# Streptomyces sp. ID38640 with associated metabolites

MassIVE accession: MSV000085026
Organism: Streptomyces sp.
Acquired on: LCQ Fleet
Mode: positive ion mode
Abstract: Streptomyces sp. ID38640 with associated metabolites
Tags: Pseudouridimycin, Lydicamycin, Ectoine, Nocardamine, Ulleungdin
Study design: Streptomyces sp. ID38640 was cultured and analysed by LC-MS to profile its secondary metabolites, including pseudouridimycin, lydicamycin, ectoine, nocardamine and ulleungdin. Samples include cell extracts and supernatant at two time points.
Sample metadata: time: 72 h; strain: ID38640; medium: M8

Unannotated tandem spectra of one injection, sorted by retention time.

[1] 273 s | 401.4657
201.194	999
300.997	421
257.970	325
238.229	250
253.156	244
283.063	147
383.991	108
305.207	89
183.209	71
287.054	67
396.766	55
211.224	43

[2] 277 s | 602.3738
401.123	999
200.970	285
402.173	181
301.128	86
583.601	73
419.232	66
283.107	63
202.253	51
592.693	51
519.901	43
319.037	42

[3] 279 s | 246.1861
120.024	999
121.078	907
217.905	593
70.897	154
172.038	66
200.836	63
131.055	52
132.049	52

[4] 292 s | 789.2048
767.893	999
779.439	333
772.234	323
609.192	300
749.715	294
676.121	265
639.304	219
750.504	203
747.917	196
770.401	174
342.912	157
363.229	129
679.755	115
731.235	114

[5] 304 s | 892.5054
738.567	999
777.655	150
848.364	143
706.897	140
663.218	98
830.560	95
566.450	72
743.807	72
740.399	45
803.091	42
763.445	38

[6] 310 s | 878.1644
742.325	999
667.433	256
456.068	254
761.128	250
727.214	123
509.247	84
662.503	83
745.686	77
764.064	53

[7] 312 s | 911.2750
586.365	999
719.201	960
745.418	765
857.156	384
901.119	335
625.562	327
651.523	309
556.357	226
681.473	220
279.231	200
862.383	137

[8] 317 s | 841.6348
823.481	999
805.502	496
380.260	291
296.277	254
824.437	174
787.576	118
680.686	77
806.524	62
698.279	50
716.522	48
662.533	33
769.646	32

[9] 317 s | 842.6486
823.558	999
824.592	575
805.522	386
380.290	369
296.282	330
806.486	191
787.499	111
680.626	56
716.549	56
788.668	52
381.269	50
769.718	35
297.268	33
698.534	32

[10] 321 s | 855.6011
837.464	999
819.430	373
310.317	231
394.405	175
801.473	85
694.597	59
712.530	43
730.642	35

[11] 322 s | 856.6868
837.547	999
838.586	460
856.687	396
819.551	373
394.336	300
310.329	211
820.637	129
801.588	104
694.500	78
395.429	62
311.325	58
712.552	51
614.715	31
676.593	31

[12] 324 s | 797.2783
455.180	999
533.126	951
722.425	715
717.805	679
774.936	583
573.974	570
770.351	564
358.317	493
641.327	465
750.353	459
741.207	452
336.135	413
324.241	408
250.228	386
